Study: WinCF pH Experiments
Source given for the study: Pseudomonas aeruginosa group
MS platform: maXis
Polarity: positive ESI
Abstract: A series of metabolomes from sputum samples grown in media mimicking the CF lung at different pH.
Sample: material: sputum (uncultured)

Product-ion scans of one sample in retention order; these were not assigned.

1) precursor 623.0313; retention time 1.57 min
623.0297:100 540.0038:73 477.9757:45 394.0556:42 556.4801:41 332.8878:38 474.9515:31 517.8337:29 225.9607:28 284.8711:28 380.4164:27 418.9242:26 470.8062:26 88.9932:25 334.8600:24 378.9484:24 294.8304:23 415.9716:23

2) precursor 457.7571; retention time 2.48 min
126.0550:100 360.7029:91 195.1130:88 244.1276:87 409.2315:46 312.1786:41 361.2035:38 167.1145:30 409.7320:30 380.2288:28 283.1734:27 98.0580:21 128.0890:21 227.1024:21 361.7142:19 457.7581:18 155.0777:17 219.0229:17

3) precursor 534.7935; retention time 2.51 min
155.0784:100 127.0875:46 252.1326:33 457.7521:29 349.1886:21 409.2386:19 156.0805:18 333.8059:17 477.2790:14 360.6968:13 152.8151:13 486.2596:12 440.9441:12 506.7660:12 341.1750:11 361.2023:11 473.7479:11 244.1273:11

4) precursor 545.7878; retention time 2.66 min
155.0802:100 127.0868:68 244.1273:32 366.2118:20 156.0842:17 341.1814:16 224.1351:16 342.1809:14 195.1118:12 146.0677:11 349.1813:11 508.2799:11 451.7708:11 126.0580:10 211.1349:10 418.1518:10 295.0968:10 227.0994:10

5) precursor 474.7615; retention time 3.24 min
279.1317:100 460.2562:26 280.1351:25 183.1483:24 211.1409:21 129.0999:20 181.1363:15 308.1932:15 112.0845:13 312.1749:13 219.1320:13 430.2001:13 432.2867:13 136.0756:12 172.0790:12 395.2012:12 408.2366:12 405.2469:12

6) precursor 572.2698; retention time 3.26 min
250.1174:100 569.3174:34 278.1119:29 136.0722:21 373.1995:19 332.9676:18 226.1148:16 233.0916:15 570.3177:15 234.1187:15 251.1209:15 298.9988:14 434.9956:14 159.0901:14 569.4073:14 288.1753:14 334.9765:14 496.9074:14

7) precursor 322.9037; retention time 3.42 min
110.0709:100 136.0717:30 239.1490:25 221.0934:16 209.1039:16 54.8915:15 91.0566:15 224.1105:15 93.0725:14 125.0912:14 205.0934:14 219.1263:14 258.1471:14 298.6730:14 200.1111:14 136.0039:14 252.1298:14 188.1017:13

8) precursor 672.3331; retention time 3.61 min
415.2310:100 211.1412:43 355.1548:33 416.2458:33 183.1492:26 337.1453:26 440.2505:24 205.0931:17 143.1182:16 422.2332:16 338.1199:15 516.6766:15 159.0952:15 258.1396:14 471.8939:14 414.8820:13 469.2377:13 543.7480:13

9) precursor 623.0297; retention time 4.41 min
623.0265:100 540.0002:76 225.0924:51 171.0740:47 434.8635:45 243.1307:44 477.9898:44 444.9904:42 245.1288:41 579.2067:41 435.2656:38 570.1102:38 371.2341:37 223.0660:37 295.1449:37 136.0733:36 348.9368:36 318.1847:35

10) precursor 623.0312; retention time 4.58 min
623.0303:100 540.0108:90 504.2733:48 540.0555:38 208.1045:34 343.1055:34 458.1390:32 489.3154:31 380.0483:31 510.4422:31 525.1968:31 300.1790:30 559.4055:30 136.0755:29 564.2302:29 429.1945:29 453.0349:29 209.1064:28

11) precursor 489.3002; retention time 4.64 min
489.3018:100 470.2819:75 297.8486:26 147.0833:21 414.2730:21 91.0565:19 371.0462:19 96.0821:19 235.1174:19 310.8976:19 208.1102:18 158.1464:18 238.9489:18 105.0722:17 447.2236:17 115.0756:16 297.1560:16 402.6530:16

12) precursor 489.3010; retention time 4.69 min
489.2990:100 413.2672:25 470.2858:22 471.2855:13 432.2750:6 118.0867:5 431.2723:5 466.1470:4 119.0845:4 470.3623:4 182.1033:4 414.2676:4 396.2561:4 192.1551:4 336.2038:4 161.1300:4 295.2368:4 320.2421:4

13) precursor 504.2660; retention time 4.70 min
504.2614:100 502.3104:15 294.9500:13 486.2473:13 119.0477:12 311.1290:10 233.1010:10 211.1638:10 321.1484:8 443.8712:8 478.2846:8 204.0469:8 412.2908:8 185.0767:8 134.1095:7 409.2531:7 244.1730:7 148.1096:6

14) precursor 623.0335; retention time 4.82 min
623.0283:100 477.9805:53 540.0093:44 120.0844:37 366.2755:29 379.1925:27 486.9836:27 477.0075:27 155.0917:26 455.9790:26 225.8773:26 333.1129:26 457.9926:26 209.1008:25 373.9735:25 500.9037:25 169.0727:24 341.1716:24

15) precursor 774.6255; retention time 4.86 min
184.0722:100 184.0961:26 437.1971:20 239.0964:15 312.1221:15 250.1732:14 504.3529:13 138.0536:12 693.9822:12 339.2943:12 397.2387:12 185.0764:12 186.1003:11 276.1359:11 180.8929:11 165.0187:10 326.9560:10 641.1122:10

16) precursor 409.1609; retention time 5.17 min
409.1619:100 289.1064:18 112.0782:18 236.9650:17 288.9824:15 151.0853:14 220.0951:14 269.9282:14 181.1094:13 121.0644:13 249.1649:13 135.1144:12 251.0511:12 260.8517:12 301.0889:12 177.1402:11 318.8975:11 240.1118:11

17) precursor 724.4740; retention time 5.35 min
437.1951:100 438.2029:19 217.0683:18 181.0667:14 184.0991:13 202.0811:13 471.1301:13 169.0055:12 304.2845:10 441.1658:10 448.8099:10 453.1756:10 335.1877:10 569.1658:10 254.1440:10 294.3223:10 475.9705:10 105.0661:9

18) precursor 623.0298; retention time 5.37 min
623.0303:100 532.1395:44 540.0172:43 311.1255:39 225.1400:38 476.7904:38 408.7950:36 515.0425:34 517.6125:34 72.9020:31 133.1054:31 415.9597:31 621.4998:30 393.9809:29 596.2070:29 357.8073:29 120.0823:28 288.2868:28

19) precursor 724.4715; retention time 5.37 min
437.1929:100 438.1951:41 439.2015:22 136.0732:17 243.0500:17 311.1199:17 213.1210:16 706.5041:15 439.1474:14 536.9282:13 476.9858:13 184.0686:13 588.3218:12 440.1810:12 185.0767:12 573.2229:12 656.2903:12 707.3233:11

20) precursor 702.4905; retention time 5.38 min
288.2878:100 289.2895:15 437.1866:14 221.0753:10 289.3577:10 246.0372:10 104.1192:9 169.0624:9 316.2727:9 396.1500:8 107.0518:8 129.0994:8 290.2967:8 369.1571:8 339.2904:8 340.2873:8 500.1299:8 311.2588:8

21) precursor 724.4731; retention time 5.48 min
437.1917:100 438.1933:36 439.1976:15 361.2734:9 184.0714:9 374.2117:7 167.7905:6 164.0040:6 402.2342:6 337.2579:5 433.9557:5 251.1582:5 114.0905:5 351.1494:5 499.2810:5 447.1647:5 506.8245:5 175.0301:5

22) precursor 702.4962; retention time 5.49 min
288.2890:100 289.2887:26 339.2864:22 184.0710:20 357.1382:9 419.8770:8 164.9242:8 525.9306:8 397.2466:8 494.2304:8 364.2619:8 494.6680:8 185.0523:8 289.3196:8 294.2369:8 431.0950:8 531.5022:7 559.2927:7

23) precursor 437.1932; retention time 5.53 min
437.1916:100 266.2798:18 120.0795:15 169.1038:15 131.0586:15 304.1979:14 155.0150:14 178.1683:13 252.8908:13 169.0779:11 360.0949:11 304.1181:11 355.1839:11 418.2658:11 101.0608:11 271.0464:11 173.0922:11 119.1193:11

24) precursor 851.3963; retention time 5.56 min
437.1911:100 438.1929:20 439.1980:10 184.0712:8 180.0356:6 335.2421:6 245.0807:5 281.1426:5 453.9364:5 618.2626:5 219.0582:5 568.2552:5 453.1944:5 244.1263:5 437.2690:5 721.0439:5 157.0060:5 741.4316:5

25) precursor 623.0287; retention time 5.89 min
623.0275:100 273.7659:41 540.0024:37 119.0845:29 323.7969:29 601.2114:27 118.0888:27 317.1002:26 353.2943:26 344.2367:26 155.0668:26 477.9784:26 141.1040:25 437.1873:24 141.0143:24 243.0622:24 483.1656:24 110.0733:23

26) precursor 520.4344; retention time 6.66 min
242.2829:100 184.0721:54 243.2850:41 217.7748:12 104.1331:10 242.1338:9 224.9851:9 205.0877:9 110.0714:9 313.3914:9 324.9824:8 277.2173:8 140.0649:8 484.2725:8 104.1066:8 124.9978:7 396.1820:7 135.1220:7

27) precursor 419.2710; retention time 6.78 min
419.2749:100 106.0648:18 293.1428:17 321.2376:11 331.2072:11 417.2492:11 155.0719:10 155.0109:10 374.1773:10 111.0820:10 135.1127:9 361.2824:9 285.2036:9 289.1583:9 125.0955:8 321.1343:8 184.0720:8 149.0934:8

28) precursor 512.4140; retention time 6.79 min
133.0846:100 177.1107:50 327.2043:24 510.5580:22 451.2938:18 162.1384:17 342.3366:17 509.3313:15 232.1279:15 164.0143:15 259.0156:15 371.7627:15 121.1017:15 140.0460:15 302.1524:14 449.2438:14 135.0065:14 170.0252:14

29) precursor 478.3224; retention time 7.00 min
478.3217:100 434.2632:11 339.2841:10 134.0131:7 173.0768:7 177.1116:6 181.0938:6 329.1997:6 399.2745:6 289.2839:6 178.9814:6 242.7871:6 123.1161:5 207.2141:5 276.0638:5 380.2895:5 389.9793:5 181.0537:5

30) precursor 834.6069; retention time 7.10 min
184.0728:100 177.1110:28 133.0859:20 834.6105:18 183.2127:15 362.2703:13 185.0795:13 817.5741:12 778.5943:11 237.9329:11 345.2000:11 128.1575:11 315.2916:10 161.1098:10 761.0889:10 532.0247:10 184.1030:10 271.2622:9

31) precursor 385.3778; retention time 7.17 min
324.3246:100 325.3285:23 239.7391:15 170.9750:14 273.7428:11 301.9828:11 147.1217:11 313.9894:10 366.3779:10 236.2341:10 305.0927:10 135.1126:10 326.3374:10 286.1609:10 357.2394:10 142.0951:9 333.2106:9 237.0169:9

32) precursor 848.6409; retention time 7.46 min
184.0718:100 846.6194:13 133.0863:12 845.6917:8 186.0728:8 197.2274:6 169.0207:5 327.2322:5 177.1087:5 222.1550:5 339.2864:5 175.0982:5 366.1303:5 241.2493:5 117.0907:5 459.2665:5 631.6190:5 185.0684:4

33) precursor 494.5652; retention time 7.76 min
494.5636:100 254.2412:9 210.1196:8 322.3506:7 401.7642:7 321.2377:6 366.1425:5 124.9999:5 422.4064:5 340.3517:5 465.2361:5 253.1880:5 222.2148:4 420.3243:4 490.5961:4 155.0076:4 270.3079:4 180.1798:4

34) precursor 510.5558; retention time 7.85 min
510.5602:100 508.5815:28 282.3121:18 177.1665:15 127.1109:15 258.0339:14 254.2806:14 214.0096:12 370.2000:12 436.3021:12 334.2526:11 256.2709:11 404.0697:10 284.2908:10 313.2148:10 366.3967:10 211.0596:10 310.3507:10

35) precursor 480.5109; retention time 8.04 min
480.5109:100 254.2754:24 464.5254:20 369.3360:19 140.0716:15 284.2941:14 256.2616:14 195.1755:13 228.2251:11 331.2321:11 112.9974:11 184.0745:11 478.3578:11 258.2835:11 340.2904:11 449.2261:10 369.1221:10 436.1858:10

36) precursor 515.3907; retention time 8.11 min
515.3937:100 133.0846:14 177.1030:14 512.5544:14 141.1322:14 147.1144:12 111.1184:12 286.3120:11 471.3364:11 184.0826:10 242.2414:10 170.0819:10 248.2022:10 379.2732:10 109.1015:10 266.1365:9 145.0985:9 257.2617:9

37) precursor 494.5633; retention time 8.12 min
494.5641:100 242.2810:4 289.9259:3 186.1056:3 307.8453:3 149.1346:3 283.2577:3 254.2421:2 490.3624:2 427.3925:2 411.9073:2 313.2151:2 141.1229:2 344.1703:2 151.1439:2 412.3553:2 95.0832:2 177.1137:2

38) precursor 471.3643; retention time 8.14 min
471.3634:100 120.0844:15 272.1698:13 140.1376:13 362.1765:12 216.9832:12 313.1939:12 417.2173:11 422.2957:11 137.1349:10 188.0931:10 357.2207:10 121.0994:10 286.3089:10 269.2525:9 306.1317:9 363.1852:9 244.2599:9

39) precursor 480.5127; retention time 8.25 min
480.5126:100 254.2828:11 256.2603:11 258.2788:8 226.2512:8 268.1484:8 187.1460:7 464.5132:7 167.1816:7 254.2458:7 286.3116:7 259.1054:6 286.1144:6 121.0974:6 283.3272:6 152.0816:6 282.3310:6 358.8161:6

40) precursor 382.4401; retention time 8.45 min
382.4364:100 264.2660:21 109.1037:18 226.0685:16 135.1127:15 179.9957:14 270.3066:13 183.1160:13 312.3434:13 284.2946:12 130.1613:12 158.1856:11 214.2485:10 283.1127:10 184.0640:9 107.0888:8 145.0964:7 244.1328:6

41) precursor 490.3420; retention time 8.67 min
361.1911:100 417.2521:58 362.1959:43 305.1277:17 418.2544:11 270.3134:9 364.2031:8 305.1966:7 361.1484:7 175.1140:7 314.2921:6 473.3312:6 254.2450:6 229.0938:6 443.3179:6 333.3519:6 473.3843:6 363.2015:6

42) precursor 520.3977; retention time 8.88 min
254.2480:100 255.2494:49 520.4006:35 184.0765:16 480.5073:11 294.2848:9 417.2623:9 254.9908:8 94.8818:8 278.1744:7 160.0771:7 213.8646:7 242.2821:7 361.1891:7 107.0518:7 163.1143:7 199.9984:7 305.1315:7

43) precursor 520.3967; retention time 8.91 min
254.2477:100 520.3961:73 361.1944:27 255.2474:23 480.5061:17 267.1550:16 202.1264:15 451.3867:14 473.3309:14 124.0816:13 299.0576:13 384.3427:13 441.0909:13 269.1582:12 345.1634:12 517.3324:12 204.0584:11 476.2353:11

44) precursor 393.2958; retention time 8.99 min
149.0234:100 268.3142:15 150.0282:11 144.1379:10 151.0317:10 121.0273:10 163.1448:10 255.7501:9 139.0973:9 264.2661:9 353.1638:9 185.0957:9 349.3081:8 125.0199:7 168.0740:7 218.9173:7 391.2083:7 236.2344:6

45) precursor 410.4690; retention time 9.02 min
410.4698:100 184.0715:23 109.1024:20 210.2228:8 321.1514:8 161.1120:8 222.9586:7 159.1927:7 186.2192:7 329.1226:7 244.2596:6 339.3705:6 367.7065:6 265.2713:6 273.0358:6 391.2270:6 408.4606:6 332.2276:6

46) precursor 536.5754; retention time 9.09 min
536.5763:100 287.3168:9 520.5809:8 523.3170:7 268.2639:6 252.2650:6 534.4185:6 156.1429:6 149.0181:6 151.1488:6 304.2391:6 282.3217:6 188.9747:5 286.3136:5 535.0502:5 396.4029:5 284.2984:5 354.3711:5

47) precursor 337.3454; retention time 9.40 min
95.0892:100 88.0789:53 116.1187:53 158.1517:52 261.1863:47 263.1786:46 279.1006:42 280.1077:42 131.0838:41 142.1618:41 195.0595:40 267.8264:38 296.1603:38 96.0433:37 227.1281:37 144.1453:36 298.3088:35 298.3571:35

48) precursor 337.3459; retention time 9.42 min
331.1068:100 95.0892:93 297.1465:77 264.1406:74 296.3262:73 138.1287:70 208.2083:70 246.7492:70 284.3016:69 171.0821:68 109.1027:66 213.1099:66 245.1219:64 295.1761:64 298.3069:64 228.0789:62 147.1174:61 156.1335:55

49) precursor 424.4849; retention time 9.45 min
424.4901:100 301.2476:13 147.0808:12 155.0075:9 254.2866:8 327.2184:8 256.2906:8 389.3311:8 177.1614:8 307.1378:8 405.2218:7 301.1752:7 287.1033:7 422.8557:7 270.3072:7 354.3713:6 297.3651:5 291.1627:4

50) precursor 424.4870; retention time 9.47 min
424.4862:100 186.2198:13 137.1305:12 203.1764:11 219.1322:11 226.0897:11 292.0966:10 379.4136:10 388.3360:9 214.2603:9 295.1382:9 184.2018:8 311.3609:8 285.8018:8 228.2738:8 221.0579:8 101.0568:7 281.2765:7

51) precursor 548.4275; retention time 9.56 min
282.2787:100 548.4278:61 267.1562:18 475.2888:15 284.2611:14 226.2509:13 437.2458:12 385.9693:11 296.3241:11 334.1913:10 186.1030:10 200.1249:10 271.3213:10 256.2580:10 545.5343:10 254.2408:10 502.5244:9 107.0477:9

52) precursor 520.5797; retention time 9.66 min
520.5787:100 270.3124:39 268.2953:26 480.5066:24 269.2561:16 119.0846:16 135.0019:15 346.1761:15 518.5252:15 264.2338:14 109.0996:13 361.8874:13 283.7119:12 304.9577:12 354.0573:12 458.0671:12 173.0347:11 361.1995:11

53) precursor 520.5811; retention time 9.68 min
520.5803:100 480.5196:32 481.5160:22 518.5718:19 518.3508:18 382.3816:16 293.2461:15 518.4468:15 238.1327:15 256.2656:14 268.3081:14 124.0884:14 166.0958:14 249.2156:14 109.0997:13 149.1300:13 270.3171:13 91.0813:13

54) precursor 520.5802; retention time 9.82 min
520.5789:100 480.5095:24 481.5174:16 282.3138:10 506.5636:10 125.0623:10 135.0806:9 270.3174:9 169.0859:8 197.0830:8 256.2640:8 271.2693:8 442.1023:7 243.2891:7 161.1858:7 319.2248:7 284.2921:7 464.5228:7

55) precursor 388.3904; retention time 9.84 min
388.3901:100 368.3901:11 145.1109:9 284.1976:8 216.7903:8 293.0518:8 123.0806:8 386.1726:7 147.0496:7 119.0890:6 220.1927:6 269.2561:6 295.3122:6 312.3190:6 177.1457:6 325.3336:6 297.3345:6 350.2042:5

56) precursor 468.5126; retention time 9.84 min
468.5146:100 466.5264:29 450.4989:20 351.3769:19 242.2532:18 394.3720:18 240.2715:18 254.2806:17 255.2846:17 332.2865:15 125.1333:15 298.3018:14 144.1141:14 198.2258:13 214.2515:13 109.1024:12 306.3199:12 245.2630:12

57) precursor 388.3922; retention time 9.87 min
388.3950:100 141.1304:8 369.9030:8 166.1163:8 205.1192:7 225.1046:7 235.0935:7 167.1093:6 179.1118:6 300.0936:6 149.0257:6 205.1619:6 272.1476:6 321.1171:6 342.1717:6 323.0256:5 373.3287:5 374.0011:5

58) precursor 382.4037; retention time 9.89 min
158.1510:100 328.3163:91 130.1207:68 380.3940:68 256.2752:67 310.3078:61 135.1383:60 362.1638:58 293.2802:57 265.1396:56 296.3267:55 325.3662:54 173.1761:53 214.2149:53 329.3367:53 137.1049:48 324.3559:47 116.1102:45

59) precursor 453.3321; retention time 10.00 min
187.0353:100 450.5205:20 72.0156:19 95.1261:18 228.2673:18 161.1431:18 228.1961:17 123.1217:16 433.2741:16 135.0876:16 205.0691:15 425.1573:15 111.1168:15 107.0911:14 151.1542:14 170.0723:14 266.2902:14 331.3277:14

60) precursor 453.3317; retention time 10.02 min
187.0357:100 188.0383:32 205.0460:31 408.4634:17 436.4943:14 114.1310:14 256.2675:13 351.7312:13 450.7623:12 326.3528:12 330.3510:12 254.2818:11 128.1059:11 450.4922:11 214.2529:10 217.1037:10 230.1969:10 271.3118:10
